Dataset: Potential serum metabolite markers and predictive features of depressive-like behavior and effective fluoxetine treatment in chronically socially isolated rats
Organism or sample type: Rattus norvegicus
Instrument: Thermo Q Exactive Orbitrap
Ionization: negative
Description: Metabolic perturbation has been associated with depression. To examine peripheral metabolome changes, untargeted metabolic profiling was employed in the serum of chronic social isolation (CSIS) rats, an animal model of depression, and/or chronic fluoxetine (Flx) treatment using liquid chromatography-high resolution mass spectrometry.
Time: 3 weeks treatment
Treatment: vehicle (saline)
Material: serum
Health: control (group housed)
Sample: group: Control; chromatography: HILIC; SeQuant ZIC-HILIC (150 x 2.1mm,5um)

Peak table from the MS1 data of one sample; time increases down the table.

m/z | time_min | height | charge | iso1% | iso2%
398.1009 | 3.49 | 7.9e4 | - | - | -
113.0258 | 3.49 | 7.7e4 | - | - | -
130.9311 | 3.49 | 7.2e4 | - | - | -
688.9381 | 3.49 | 7.1e4 | - | - | -
159.0308 | 3.49 | 4.3e4 | - | - | -
183.0055 | 3.49 | 4.2e4 | - | - | -
186.9155 | 3.49 | 3.6e4 | - | - | -
284.9685 | 3.54 | 4.8e5 | - | - | -
91.0043 | 3.54 | 4.8e5 | - | - | -
79.9566 | 3.54 | 4.0e5 | - | - | -
267.0722 | 3.54 | 3.7e5 | - | - | -
128.9343 | 3.54 | 3.6e5 | - | - | -
199.0732 | 3.54 | 3.4e5 | - | - | -
119.0407 | 3.54 | 2.9e5 | - | - | -
359.0011 | 3.54 | 2.6e5 | - | - | -
171.9836 | 3.54 | 2.3e5 | - | - | -
131.0361 | 3.54 | 2.3e5 | - | - | -
119.0397 | 3.54 | 2.1e5 | - | - | -
446.1224 | 3.54 | 2.1e5 | - | - | -
345.1551 | 3.54 | 2.0e5 | - | - | -
147.0310 | 3.54 | 2.0e5 | - | - | -
453.1764 | 3.54 | 1.9e5 | - | - | -
325.1843 | 3.54 | 1.7e5 | - | - | -
133.0154 | 3.54 | 1.6e5 | - | - | -
593.3688 | 3.54 | 1.4e5 | - | - | -
130.0522 | 3.54 | 1.2e5 | - | - | -
165.0236 | 3.54 | 1.1e5 | - | - | -
205.0722 | 3.54 | 9.7e4 | - | - | -
147.0674 | 3.54 | 8.8e4 | - | - | -
209.0676 | 3.54 | 8.3e4 | - | - | -
135.0304 | 3.54 | 8.1e4 | - | - | -
190.0514 | 3.54 | 7.6e4 | - | - | -
607.4199 | 3.54 | 7.6e4 | - | - | -
309.1736 | 3.54 | 7.4e4 | - | - | -
177.0413 | 3.54 | 7.4e4 | - | - | -
138.0209 | 3.54 | 7.2e4 | - | - | -
190.0727 | 3.54 | 6.1e4 | - | - | -
119.0015 | 3.54 | 6.0e4 | - | - | -
79.9551 | 3.54 | 5.9e4 | - | - | -
857.5187 | 3.54 | 5.8e4 | - | - | -
189.0773 | 3.54 | 5.8e4 | - | - | -
100.0050 | 3.59 | 4.7e5 | - | - | -
217.0655 | 3.59 | 4.0e5 | - | - | -
122.9771 | 3.59 | 3.2e5 | - | - | -
162.0570 | 3.59 | 3.0e5 | - | - | -
118.9054 | 3.59 | 2.9e5 | - | - | -
216.9443 | 3.59 | 2.6e5 | - | - | -
99.0097 | 3.59 | 1.9e5 | - | - | -
217.0081 | 3.59 | 1.7e5 | - | - | -
92.0263 | 3.59 | 1.2e5 | - | - | -
155.8752 | 3.59 | 1.1e5 | - | - | -
216.8997 | 3.59 | 7.8e4 | - | - | -
175.0619 | 3.59 | 5.9e4 | - | - | -
153.0205 | 3.59 | 4.7e4 | - | - | -
218.9967 | 3.65 | 2.4e5 | - | - | -
456.9517 | 3.65 | 2.0e5 | - | - | -
257.0419 | 3.65 | 1.5e5 | - | - | -
79.9569 | 3.65 | 1.1e5 | - | - | -
157.8730 | 3.65 | 5.3e4 | - | - | -
134.8959 | 3.70 | 2.8e5 | - | - | -
287.0577 | 3.70 | 2.1e5 | - | - | -
132.8690 | 3.76 | 2.1e5 | - | - | -
289.0022 | 3.76 | 1.9e5 | - | - | -
178.8813 | 3.76 | 1.3e5 | - | - | -
180.8797 | 3.76 | 5.0e4 | - | - | -
160.8430 | 3.76 | 4.5e4 | - | - | -
160.9923 | 3.76 | 4.5e4 | - | - | -
150.0333 | 3.76 | 3.1e4 | - | - | -
201.0582 | 3.76 | 3.0e4 | - | - | -
185.0229 | 3.81 | 3.3e5 | - | - | -
116.0367 | 3.81 | 1.7e5 | - | - | -
181.0185 | 3.81 | 1.5e5 | - | - | -
197.8085 | 3.81 | 1.3e5 | - | - | -
187.0200 | 3.81 | 1.0e5 | - | - | -
239.0776 | 3.81 | 9.4e4 | - | - | -
74.0249 | 3.81 | 8.9e4 | - | - | -
144.0677 | 3.81 | 6.8e4 | - | - | -
182.0315 | 3.81 | 6.7e4 | - | - | -
190.0187 | 3.81 | 5.4e4 | - | - | -
98.0257 | 3.81 | 5.1e4 | - | - | -
231.0242 | 3.81 | 4.8e4 | - | - | -
93.0101 | 3.81 | 3.7e4 | - | - | -
308.1172 | 3.81 | 3.5e4 | - | - | -
249.0074 | 3.81 | 3.2e4 | - | - | -
269.0876 | 3.81 | 2.8e4 | - | - | -
307.1396 | 3.81 | 2.6e4 | - | - | -
119.9482 | 3.81 | 2.6e4 | - | - | -
252.0361 | 3.81 | 2.5e4 | - | - | -
135.0312 | 3.81 | 2.5e4 | - | - | -
357.0826 | 3.81 | 2.5e4 | - | - | -
209.0420 | 3.86 | 4.8e5 | 1 | 5 | -
203.9976 | 3.86 | 4.6e5 | 1 | 5 | -
92.0351 | 3.86 | 2.0e5 | - | - | -
244.0634 | 3.86 | 1.6e5 | - | - | -
230.0130 | 3.86 | 1.5e5 | 1 | 8 | -
277.0734 | 3.86 | 1.4e5 | 1 | 9 | -
212.0418 | 3.86 | 1.2e5 | - | - | -
257.0780 | 3.86 | 8.7e4 | - | - | -
274.0739 | 3.86 | 5.8e4 | - | - | -
146.0293 | 3.86 | 5.4e4 | - | - | -
410.2867 | 3.86 | 4.9e4 | - | - | -
233.0127 | 3.86 | 4.5e4 | - | - | -
243.0670 | 3.86 | 4.1e4 | - | - | -
251.0521 | 3.86 | 3.9e4 | - | - | -
306.1014 | 3.86 | 3.4e4 | - | - | -
187.8618 | 3.86 | 2.6e4 | - | - | -
304.0843 | 3.86 | 2.0e4 | - | - | -
170.0467 | 3.86 | 1.9e4 | - | - | -
293.1242 | 3.86 | 1.5e4 | - | - | -
217.0587 | 3.86 | 1.3e4 | - | - | -
129.9769 | 3.86 | 1.1e4 | - | - | -
306.0877 | 3.86 | 1.1e4 | - | - | -
217.0608 | 3.86 | 1.0e4 | - | - | -
124.9852 | 3.92 | 2.8e5 | - | - | -
186.0463 | 3.92 | 2.6e5 | - | - | -
372.1774 | 3.92 | 9.4e4 | - | - | -
204.0882 | 3.92 | 7.1e4 | - | - | -
214.8807 | 3.92 | 6.8e4 | - | - | -
62.9853 | 3.92 | 6.4e4 | - | - | -
320.0733 | 3.92 | 5.9e4 | - | - | -
248.9218 | 3.92 | 4.9e4 | - | - | -
307.0841 | 3.92 | 4.6e4 | - | - | -
284.0874 | 3.92 | 4.5e4 | - | - | -
276.0769 | 3.92 | 3.7e4 | - | - | -
260.0232 | 3.92 | 3.5e4 | - | - | -
159.8877 | 3.92 | 2.4e4 | - | - | -
642.3863 | 3.92 | 2.1e4 | - | - | -
356.1193 | 3.92 | 2.1e4 | - | - | -
420.0784 | 3.92 | 1.6e4 | - | - | -
112.0417 | 3.92 | 1.4e4 | - | - | -
226.0572 | 3.92 | 1.3e4 | - | - | -
223.0091 | 3.92 | 1.3e4 | - | - | -
158.0469 | 3.92 | 1.3e4 | - | - | -
107.0515 | 3.92 | 1.3e4 | - | - | -
275.1137 | 3.92 | 1.1e4 | - | - | -
187.9426 | 3.92 | 9.3e3 | - | - | -
265.0676 | 3.97 | 4.5e5 | - | - | -
194.0428 | 3.97 | 2.9e5 | - | - | -
88.0410 | 3.97 | 2.7e5 | 1 | 6 | -
131.0474 | 3.97 | 2.3e5 | - | - | -
347.0844 | 3.97 | 1.6e5 | - | - | -
246.0668 | 3.97 | 1.3e5 | - | - | -
202.0727 | 3.97 | 9.4e4 | - | - | -
243.8993 | 3.97 | 8.9e4 | - | - | -
248.0774 | 3.97 | 6.5e4 | - | - | -
286.1405 | 3.97 | 4.9e4 | - | - | -
408.1508 | 3.97 | 4.4e4 | - | - | -
637.3959 | 3.97 | 4.3e4 | 1 | 49 | -
162.9409 | 3.97 | 3.7e4 | - | - | -
298.0777 | 3.97 | 3.1e4 | - | - | -
359.9940 | 3.97 | 3.1e4 | - | - | -
122.8955 | 3.97 | 2.9e4 | - | - | -
279.0263 | 3.97 | 2.8e4 | - | - | -
439.2250 | 3.97 | 2.3e4 | - | - | -
85.0299 | 3.97 | 2.2e4 | - | - | -
261.0785 | 3.97 | 2.2e4 | - | - | -
281.0877 | 3.97 | 2.1e4 | - | - | -
161.8858 | 3.97 | 1.6e4 | - | - | -
216.8773 | 3.97 | 1.6e4 | - | - | -
305.0685 | 3.97 | 1.5e4 | - | - | -
292.0860 | 3.97 | 1.4e4 | - | - | -
132.0314 | 3.97 | 1.2e4 | - | - | -
86.0001 | 4.03 | 2.4e5 | - | - | -
239.9975 | 4.03 | 2.3e5 | 1 | 8 | -
216.0565 | 4.03 | 2.0e5 | - | - | -
241.8992 | 4.03 | 1.8e5 | - | - | -
361.0630 | 4.03 | 1.5e5 | 1 | 12 | 35
233.0840 | 4.03 | 9.7e4 | - | - | -
137.0368 | 4.03 | 9.4e4 | - | - | -
160.0414 | 4.03 | 5.7e4 | - | - | -
358.0780 | 4.03 | 4.9e4 | - | - | -
161.9146 | 4.03 | 4.4e4 | - | - | -
195.9066 | 4.03 | 3.6e4 | - | - | -
103.9213 | 4.03 | 3.3e4 | - | - | -
181.9961 | 4.03 | 3.1e4 | - | - | -
196.0458 | 4.03 | 3.1e4 | - | - | -
299.0526 | 4.03 | 3.0e4 | - | - | -
245.8947 | 4.03 | 2.6e4 | - | - | -
332.0363 | 4.03 | 2.5e4 | - | - | -
260.0020 | 4.03 | 2.3e4 | - | - | -
231.0683 | 4.03 | 2.0e4 | - | - | -
231.9437 | 4.03 | 1.2e4 | - | - | -
121.0056 | 4.03 | 1.2e4 | - | - | -
291.0894 | 4.03 | 9.5e3 | - | - | -
255.0181 | 4.08 | 7.1e4 | - | - | -
583.2674 | 4.08 | 6.3e4 | 1 | 39 | -
295.0822 | 4.08 | 6.3e4 | - | - | -
378.0320 | 4.08 | 5.3e4 | - | - | -
245.0475 | 4.08 | 4.6e4 | - | - | -
242.0343 | 4.08 | 4.5e4 | - | - | -
346.0778 | 4.08 | 4.5e4 | - | - | -
250.0756 | 4.08 | 4.4e4 | - | - | -
343.9692 | 4.08 | 3.2e4 | - | - | -
277.0555 | 4.08 | 2.8e4 | - | - | -
273.0422 | 4.08 | 2.7e4 | - | - | -
225.0079 | 4.08 | 2.5e4 | - | - | -
774.3149 | 4.08 | 2.4e4 | - | - | -
331.0425 | 4.08 | 2.2e4 | - | - | -
173.0271 | 4.08 | 1.8e4 | - | - | -
116.9221 | 4.08 | 1.5e4 | - | - | -
341.0810 | 4.08 | 1.5e4 | - | - | -
244.0512 | 4.08 | 1.4e4 | - | - | -
241.9769 | 4.14 | 1.5e5 | - | - | -
225.0443 | 4.14 | 8.4e4 | - | - | -
415.2254 | 4.14 | 2.7e4 | - | - | -
375.0864 | 4.14 | 2.4e4 | - | - | -
333.0287 | 4.14 | 2.1e4 | - | - | -
419.2566 | 4.14 | 1.9e4 | - | - | -
222.9921 | 4.14 | 1.6e4 | - | - | -
160.9365 | 4.14 | 1.1e4 | - | - | -
129.0570 | 4.19 | 2.6e5 | - | - | -
283.0822 | 4.19 | 2.4e5 | - | - | -
220.0467 | 4.19 | 2.3e5 | 1 | 7 | -
133.0519 | 4.19 | 1.4e5 | 1 | 7 | -
115.0221 | 4.19 | 7.0e4 | - | - | -
215.0157 | 4.19 | 3.0e4 | - | - | -
132.0467 | 4.19 | 2.7e4 | - | - | -
182.9975 | 4.19 | 1.9e4 | - | - | -
318.0639 | 4.19 | 1.8e4 | - | - | -
114.0257 | 4.19 | 1.7e4 | - | - | -
780.2713 | 4.19 | 1.5e4 | - | - | -
89.0074 | 4.19 | 1.3e4 | - | - | -
237.0620 | 4.19 | 1.1e4 | - | - | -
204.0131 | 4.19 | 1.1e4 | - | - | -
145.0325 | 4.19 | 1.1e4 | - | - | -
135.0465 | 4.24 | 2.6e5 | 1 | 6 | -
185.0229 | 4.24 | 1.6e5 | - | - | -
347.0376 | 4.24 | 1.4e5 | 1 | 13 | 9
71.0139 | 4.24 | 7.1e4 | - | - | -
758.2895 | 4.24 | 5.7e4 | 1 | 42 | -
446.1225 | 4.24 | 5.7e4 | - | - | -
187.0200 | 4.24 | 5.6e4 | - | - | -
151.0081 | 4.24 | 4.9e4 | - | - | -
436.0934 | 4.24 | 4.6e4 | - | - | -
438.0908 | 4.24 | 2.8e4 | - | - | -
258.0082 | 4.24 | 2.5e4 | - | - | -
392.0479 | 4.24 | 2.5e4 | - | - | -
258.9776 | 4.24 | 2.2e4 | - | - | -
172.0625 | 4.24 | 2.0e4 | - | - | -
463.1125 | 4.24 | 1.9e4 | - | - | -
448.1188 | 4.24 | 1.7e4 | - | - | -
215.0679 | 4.24 | 1.3e4 | - | - | -
194.0463 | 4.24 | 1.3e4 | - | - | -
566.2773 | 4.24 | 1.1e4 | - | - | -
89.0418 | 4.24 | 9.1e3 | - | - | -
130.0885 | 4.24 | 9.0e3 | - | - | -
111.0214 | 4.24 | 8.9e3 | - | - | -
179.0358 | 4.30 | 2.6e5 | 1 | 10 | -
142.0520 | 4.30 | 2.0e5 | 1 | 5 | -
303.0720 | 4.30 | 9.7e4 | 1 | 17 | -
609.3650 | 4.30 | 6.0e4 | 1 | 36 | -
89.0478 | 4.30 | 5.0e4 | - | - | -
322.1328 | 4.30 | 3.6e4 | - | - | -
166.0518 | 4.30 | 3.4e4 | - | - | -
138.0321 | 4.30 | 3.4e4 | - | - | -
556.2481 | 4.30 | 2.8e4 | - | - | -
391.2254 | 4.30 | 2.5e4 | - | - | -
173.9874 | 4.30 | 1.8e4 | - | - | -
119.0407 | 4.30 | 1.6e4 | - | - | -
198.0416 | 4.30 | 1.5e4 | - | - | -
220.9766 | 4.30 | 1.3e4 | - | - | -
124.5755 | 4.30 | 1.2e4 | - | - | -
64.7491 | 4.30 | 9.9e3 | - | - | -
147.0674 | 4.30 | 8.8e3 | - | - | -
512.2684 | 4.35 | 2.7e5 | 1 | 30 | -
112.9870 | 4.35 | 2.5e5 | - | - | -
86.0001 | 4.35 | 2.3e5 | - | - | -
314.0816 | 4.35 | 6.9e4 | - | - | -
157.0153 | 4.35 | 4.0e4 | - | - | -
157.0125 | 4.35 | 2.7e4 | - | - | -
218.9971 | 4.35 | 2.7e4 | - | - | -
186.0418 | 4.35 | 2.5e4 | - | - | -
498.2516 | 4.35 | 2.2e4 | - | - | -
195.0340 | 4.35 | 2.1e4 | - | - | -
434.0772 | 4.35 | 1.9e4 | - | - | -
100.0413 | 4.35 | 1.4e4 | - | - | -
238.9634 | 4.35 | 1.2e4 | - | - | -
176.9945 | 4.35 | 1.2e4 | - | - | -
154.9974 | 4.35 | 9.8e3 | - | - | -
463.0954 | 4.35 | 9.3e3 | - | - | -
221.0127 | 4.35 | 7.9e3 | - | - | -
89.0225 | 4.41 | 2.1e5 | - | - | -
398.1011 | 4.41 | 2.1e5 | 1 | 21 | 30
251.0861 | 4.41 | 1.8e5 | 1 | 14 | -
155.0031 | 4.41 | 1.3e5 | - | - | -
317.0699 | 4.41 | 6.9e4 | - | - | -
716.2788 | 4.41 | 6.8e4 | - | - | -
377.1452 | 4.41 | 4.4e4 | - | - | -
231.0987 | 4.41 | 4.3e4 | - | - | -
89.0159 | 4.41 | 3.4e4 | - | - | -
461.0969 | 4.41 | 3.3e4 | - | - | -
89.0343 | 4.41 | 3.0e4 | - | - | -
195.0604 | 4.41 | 2.7e4 | - | - | -
341.1177 | 4.41 | 2.5e4 | - | - | -
287.0443 | 4.41 | 2.3e4 | - | - | -
245.1142 | 4.41 | 2.3e4 | - | - | -
140.0114 | 4.41 | 2.1e4 | - | - | -
366.0415 | 4.41 | 1.4e4 | - | - | -
436.0750 | 4.41 | 1.4e4 | - | - | -
249.0366 | 4.41 | 1.3e4 | - | - | -
236.0570 | 4.41 | 1.1e4 | - | - | -
280.9392 | 4.41 | 9.8e3 | - | - | -
149.0351 | 4.41 | 8.3e3 | - | - | -
390.0678 | 4.47 | 2.8e5 | 1 | 16 | -
227.9977 | 4.47 | 1.7e5 | 1 | 9 | -
297.1190 | 4.47 | 9.7e4 | - | - | -
151.0411 | 4.47 | 8.1e4 | - | - | -
335.1347 | 4.47 | 6.1e4 | 1 | 17 | -
545.0607 | 4.47 | 4.1e4 | - | - | -
287.0903 | 4.47 | 3.6e4 | - | - | -
733.2815 | 4.47 | 3.6e4 | - | - | -
503.1041 | 4.47 | 3.3e4 | - | - | -
405.2130 | 4.47 | 3.0e4 | - | - | -
464.0952 | 4.47 | 1.7e4 | - | - | -
725.2789 | 4.47 | 1.5e4 | - | - | -
711.3000 | 4.52 | 2.0e5 | 1 | 40 | 11
176.0573 | 4.52 | 1.7e5 | - | - | -
246.0078 | 4.52 | 7.4e4 | - | - | -
209.0674 | 4.52 | 7.3e4 | - | - | -
363.0489 | 4.52 | 6.8e4 | 1 | 18 | 45
581.3330 | 4.52 | 4.4e4 | - | - | -
93.0101 | 4.52 | 3.9e4 | - | - | -
303.0180 | 4.52 | 3.9e4 | - | - | -
429.9907 | 4.52 | 2.3e4 | - | - | -
80.9650 | 4.52 | 1.9e4 | - | - | -
490.9739 | 4.52 | 1.8e4 | - | - | -
731.2655 | 4.52 | 1.5e4 | - | - | -
511.2549 | 4.52 | 1.3e4 | - | - | -
79.9565 | 4.57 | 9.1e4 | - | - | -
677.1059 | 4.57 | 8.5e4 | 1 | 32 | -
611.1115 | 4.57 | 5.8e4 | - | - | -
276.0180 | 4.57 | 3.9e4 | - | - | -
257.0437 | 4.57 | 3.0e4 | - | - | -
548.1442 | 4.57 | 2.8e4 | - | - | -
399.0506 | 4.57 | 2.5e4 | - | - | -
169.8350 | 4.57 | 2.3e4 | - | - | -
794.3435 | 4.57 | 2.2e4 | 1 | 64 | -
145.0154 | 4.57 | 2.1e4 | - | - | -
613.1069 | 4.57 | 2.1e4 | - | - | -
283.1299 | 4.57 | 1.2e4 | - | - | -
414.0958 | 4.57 | 9.8e3 | - | - | -
109.0421 | 4.57 | 8.9e3 | - | - | -
105.0205 | 4.63 | 4.1e5 | - | - | -
134.8959 | 4.63 | 2.4e5 | - | - | -
211.9946 | 4.63 | 2.2e5 | - | - | -
709.2838 | 4.63 | 1.5e5 | 1 | 37 | -
211.9894 | 4.63 | 9.2e4 | - | - | -
211.9864 | 4.63 | 5.9e4 | - | - | -
279.9894 | 4.63 | 4.9e4 | - | - | -
267.0722 | 4.63 | 4.7e4 | - | - | -
89.0471 | 4.63 | 4.5e4 | - | - | -
491.0798 | 4.63 | 4.3e4 | - | - | -
80.9656 | 4.63 | 4.0e4 | - | - | -
212.0856 | 4.63 | 3.9e4 | - | - | -
205.0721 | 4.63 | 3.2e4 | - | - | -
824.1216 | 4.63 | 2.2e4 | - | - | -
409.0234 | 4.63 | 1.7e4 | - | - | -
718.5218 | 4.63 | 1.7e4 | - | - | -
137.8929 | 4.63 | 1.5e4 | - | - | -
504.9685 | 4.63 | 1.2e4 | - | - | -
171.8324 | 4.63 | 1.1e4 | - | - | -
157.0516 | 4.63 | 8.9e3 | - | - | -
496.2736 | 4.68 | 4.3e5 | 1 | 33 | -
291.9590 | 4.68 | 4.2e5 | 1 | 9 | 8
229.9766 | 4.68 | 3.6e5 | 1 | 7 | 6
442.0381 | 4.68 | 2.7e5 | 1 | 17 | 9
655.0484 | 4.68 | 2.4e5 | 1 | 27 | -
132.0466 | 4.68 | 1.9e5 | - | - | -
79.9571 | 4.68 | 1.3e5 | - | - | -
160.8430 | 4.68 | 1.2e5 | - | - | -
162.8401 | 4.68 | 1.0e5 | - | - | -
638.0220 | 4.68 | 9.0e4 | - | - | -
388.0344 | 4.68 | 6.7e4 | - | - | -
136.8928 | 4.68 | 5.9e4 | - | - | -
677.0306 | 4.68 | 4.8e4 | 1 | 38 | -
164.8370 | 4.68 | 4.5e4 | - | - | -
470.0692 | 4.68 | 4.4e4 | - | - | -
345.0551 | 4.68 | 4.3e4 | - | - | -
152.0365 | 4.68 | 3.6e4 | - | - | -
135.8959 | 4.68 | 2.6e4 | - | - | -
74.6775 | 4.68 | 2.5e4 | - | - | -
167.8376 | 4.68 | 2.4e4 | - | - | -
150.0206 | 4.68 | 2.3e4 | - | - | -
327.0446 | 4.68 | 2.2e4 | - | - | -
660.0041 | 4.68 | 2.1e4 | - | - | -
257.8195 | 4.68 | 1.3e4 | - | - | -
170.8343 | 4.68 | 9.9e3 | - | - | -
131.0387 | 4.68 | 9.2e3 | - | - | -
446.9937 | 4.74 | 2.6e5 | 1 | 20 | 9
661.1107 | 4.74 | 1.0e5 | - | - | -
445.0010 | 4.74 | 3.9e4 | - | - | -
211.9218 | 4.74 | 3.7e4 | - | - | -
115.0162 | 4.74 | 3.3e4 | - | - | -
79.9551 | 4.74 | 3.2e4 | - | - | -
211.9833 | 4.74 | 3.0e4 | - | - | -
462.9675 | 4.74 | 2.4e4 | - | - | -
398.9359 | 4.74 | 2.2e4 | - | - | -
210.9947 | 4.74 | 1.8e4 | - | - | -
311.9276 | 4.74 | 1.7e4 | - | - | -
211.9684 | 4.74 | 1.7e4 | - | - | -
